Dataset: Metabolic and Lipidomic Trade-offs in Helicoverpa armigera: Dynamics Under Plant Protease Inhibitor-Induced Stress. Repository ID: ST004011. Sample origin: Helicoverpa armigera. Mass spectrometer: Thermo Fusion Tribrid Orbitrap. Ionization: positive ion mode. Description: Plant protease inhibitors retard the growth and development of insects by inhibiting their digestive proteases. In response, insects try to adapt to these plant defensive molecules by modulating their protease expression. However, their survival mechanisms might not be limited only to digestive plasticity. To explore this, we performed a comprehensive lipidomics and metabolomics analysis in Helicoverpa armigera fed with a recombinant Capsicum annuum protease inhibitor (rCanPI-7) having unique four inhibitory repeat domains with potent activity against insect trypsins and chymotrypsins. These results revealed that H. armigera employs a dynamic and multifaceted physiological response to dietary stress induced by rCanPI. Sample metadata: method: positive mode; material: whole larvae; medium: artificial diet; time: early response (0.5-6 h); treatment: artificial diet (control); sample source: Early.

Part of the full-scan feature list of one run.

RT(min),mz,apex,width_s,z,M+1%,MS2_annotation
11.63,772.586,5.7e7,17,1,47,C43H82NO8P [M+H]+
11.63,752.604,1.8e6,14,1,57,
11.63,730.567,1.2e6,14,-,-,
11.63,578.514,1.0e6,17,1,39,
11.63,634.572,1.0e6,12,-,-,
11.69,568.567,4.9e7,10,1,41,C36H74NO3+
11.69,490.426,2.0e7,10,1,35,C31H56NO3+
11.69,473.399,7.1e6,10,1,37,alpha-TOCHOPHERYL ACETATE; C31H52O3 [M+H]+
11.69,279.232,6.7e6,12,1,19,
11.69,640.500,4.9e6,12,1,23,
11.69,532.440,1.5e6,10,1,36,
11.72,798.601,5.4e6,14,1,54,C45H85NO8P+
11.72,596.525,2.7e6,9,1,35,DG 33:2; C36H66O5 [M+NH4]+
11.72,794.567,1.9e6,16,-,-,
11.72,540.535,1.8e6,12,1,38,
11.75,749.618,2.9e6,12,1,53,
11.75,537.536,2.0e6,10,1,44,
11.75,719.608,1.2e6,10,1,50,
11.78,734.570,1.2e7,12,1,45,
11.78,760.545,2.9e6,14,-,-,
11.78,760.553,2.7e6,9,-,-,
11.78,946.771,2.3e6,14,1,53,
11.78,760.626,1.8e6,10,-,-,
11.81,760.586,3.7e8,16,1,46,C42H82NO8P [M+H]+
11.81,594.582,2.1e6,16,1,42,C38H76NO3+
11.84,582.546,1.7e6,14,1,40,
11.84,685.436,1.6e6,12,1,54,
11.84,564.535,1.2e6,15,1,46,
11.87,663.454,6.6e7,14,1,46,
11.87,680.481,5.3e7,14,1,48,
11.87,773.617,7.7e6,21,1,52,
11.87,762.619,1.7e6,14,1,37,
11.89,731.607,1.8e8,17,1,45,C41H84N2O6P+
11.89,753.589,5.5e6,15,1,45,C41H83N2NaO6P+
11.89,546.525,3.7e6,15,1,40,C36H68NO2+
11.95,728.560,6.5e7,12,1,43,C41H79NO7P+
11.95,743.607,4.0e6,17,1,32,SM 37:2;O2; C42H83N2O6P [M+H]+
11.95,761.619,2.4e6,12,-,-,
11.95,750.541,2.4e6,14,1,58,
11.98,808.583,1.5e7,33,1,47,
11.98,786.535,1.0e6,17,1,51,
12.01,786.568,4.3e6,22,1,49,
12.01,786.645,3.8e6,22,1,49,
12.01,786.546,1.6e6,26,1,50,
12.04,786.602,7.3e8,22,1,48,C44H85NO8P+
12.04,610.541,6.6e7,12,1,42,
12.04,812.617,2.8e7,22,1,51,C46H87NO8P+
12.04,787.561,2.5e6,20,-,-,
12.04,650.536,2.2e6,12,1,38,C39H68O6 [M+NH4]+
12.04,313.274,1.6e6,14,1,30,
12.04,593.514,1.3e6,10,1,48,
12.07,746.570,3.4e7,14,1,44,
12.07,730.576,2.3e7,12,1,39,
12.07,615.496,4.1e6,26,1,45,
12.07,575.504,2.4e6,12,1,40,C37H68O5 [M+H-H2O]+
12.07,584.562,2.1e6,14,1,34,
12.07,676.551,1.7e6,12,1,54,C41H70O6 [M+NH4]+
12.09,636.557,1.7e8,12,1,44,DG 36:3; C39H70O5 [M+NH4]+
12.09,601.519,4.1e6,14,-,-,
12.09,619.530,3.3e6,12,1,39,
12.09,337.274,2.8e6,14,1,21,C21H37O3+
12.09,339.289,1.9e6,12,1,17,C21H39O3+
12.09,948.786,1.3e6,14,1,58,
12.12,641.512,9.7e6,22,1,37,C39H70O5 [M+Na]+
12.12,754.575,6.2e6,15,1,47,C43H81NO7P+
12.12,590.551,3.9e6,14,1,36,
12.12,780.652,2.4e6,10,1,47,
12.12,920.756,1.7e6,17,1,49,
12.12,600.520,1.4e6,17,-,-,
12.12,657.486,1.0e6,23,-,-,
12.15,548.540,5.8e6,12,1,35,
12.15,640.624,1.2e6,14,1,45,
12.15,768.552,1.2e6,17,1,49,
12.18,566.551,1.7e7,12,1,38,
12.18,763.634,1.0e6,15,-,-,
12.21,733.623,1.0e7,14,1,50,SM 36:0;O2; C41H85N2O6P [M+H]+
12.21,588.533,1.5e6,17,1,50,
12.24,742.575,3.4e6,12,1,44,C42H81NO7P+
12.27,775.633,1.3e7,18,1,48,
12.27,810.588,1.8e6,33,1,21,
12.27,780.634,1.0e6,9,1,53,
12.29,774.602,2.3e7,16,1,50,
12.29,927.748,1.5e6,17,-,-,
12.29,876.571,1.5e6,21,1,49,
12.29,809.085,1.0e6,12,-,-,
12.32,624.557,3.5e6,12,1,40,DG 35:2; C38H70O5 [M+NH4]+
12.32,796.583,1.2e6,12,-,-,
12.38,745.622,1.8e7,20,1,48,C42H85N2O6P [M+H]+
12.38,757.622,1.3e7,22,1,47,C43H85N2O6P [M+H]+
12.38,565.567,3.5e6,15,1,36,
12.38,788.633,1.6e6,15,-,-,
12.38,744.591,1.5e6,12,1,45,
12.38,752.557,1.2e6,11,1,49,
12.38,767.604,1.1e6,12,1,52,
12.41,652.551,1.5e7,13,1,44,C39H74NO6+
12.41,591.496,3.0e6,13,1,37,
12.41,1160.004,2.3e6,5,1,69,
12.41,293.247,2.2e6,17,1,19,C19H33O2+
12.41,657.507,1.7e6,7,1,41,C39H70NaO6+
12.41,604.567,1.4e6,15,1,47,
